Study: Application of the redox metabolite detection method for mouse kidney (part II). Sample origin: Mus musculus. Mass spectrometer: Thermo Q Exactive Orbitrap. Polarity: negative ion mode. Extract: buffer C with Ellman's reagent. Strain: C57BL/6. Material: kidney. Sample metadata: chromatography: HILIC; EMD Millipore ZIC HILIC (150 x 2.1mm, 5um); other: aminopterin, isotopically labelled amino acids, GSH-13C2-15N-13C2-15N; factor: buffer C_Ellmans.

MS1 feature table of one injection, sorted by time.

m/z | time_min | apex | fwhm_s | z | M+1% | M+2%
384.975 | 4.71 | 6.4e5 | 22 | - | - | -
171.139 | 4.71 | 5.3e5 | 277 | - | - | -
282.252 | 4.71 | 3.5e5 | 9 | - | - | -
277.017 | 4.71 | 2.9e5 | 22 | - | - | -
98.490 | 4.71 | 2.1e5 | 16 | - | - | -
257.870 | 4.71 | 2.0e5 | 9 | - | - | -
269.248 | 4.71 | 2.0e5 | 9 | - | - | -
297.047 | 4.71 | 1.5e5 | 16 | - | - | -
274.998 | 4.71 | 1.4e5 | 4 | - | - | -
380.986 | 4.74 | 7.5e5 | 38 | - | - | -
395.008 | 4.74 | 3.0e5 | 13 | - | - | -
114.936 | 4.74 | 2.9e5 | 38 | - | - | -
366.003 | 4.74 | 1.5e5 | 6 | - | - | -
243.985 | 4.74 | 1.2e5 | 4 | - | - | -
418.942 | 4.74 | 1.0e5 | 9 | - | - | -
112.052 | 4.76 | 9.4e5 | 19 | - | - | -
293.176 | 4.76 | 6.3e5 | 64 | - | - | -
283.264 | 4.76 | 6.0e5 | 57 | - | - | -
181.051 | 4.76 | 5.1e5 | 16 | - | - | -
246.018 | 4.76 | 4.0e5 | 13 | - | - | -
172.958 | 4.76 | 3.7e5 | 6 | - | - | -
351.012 | 4.76 | 2.9e5 | 5 | - | - | -
258.012 | 4.76 | 2.3e5 | 6 | - | - | -
378.971 | 4.76 | 2.3e5 | 6 | - | - | -
187.022 | 4.76 | 2.0e5 | 9 | - | - | -
108.004 | 4.76 | 1.9e5 | 7 | - | - | -
395.940 | 4.78 | 9.8e4 | 45 | - | - | -
761.971 | 4.79 | 4.5e5 | 29 | - | - | -
813.926 | 4.79 | 3.4e5 | 10 | - | - | -
181.495 | 4.79 | 2.5e5 | 15 | - | - | -
395.023 | 4.79 | 2.4e5 | 6 | - | - | -
416.093 | 4.79 | 2.0e5 | 12 | - | - | -
472.942 | 4.79 | 1.8e5 | 7 | - | - | -
456.940 | 4.79 | 1.6e5 | 7 | - | - | -
395.173 | 4.79 | 1.4e5 | 6 | - | - | -
607.063 | 4.81 | 3.6e5 | 20 | - | - | -
299.034 | 4.81 | 7.5e5 | 35 | - | - | -
274.007 | 4.81 | 4.9e5 | 16 | - | - | -
233.981 | 4.81 | 2.8e5 | 6 | - | - | -
123.015 | 4.81 | 2.6e5 | 6 | - | - | -
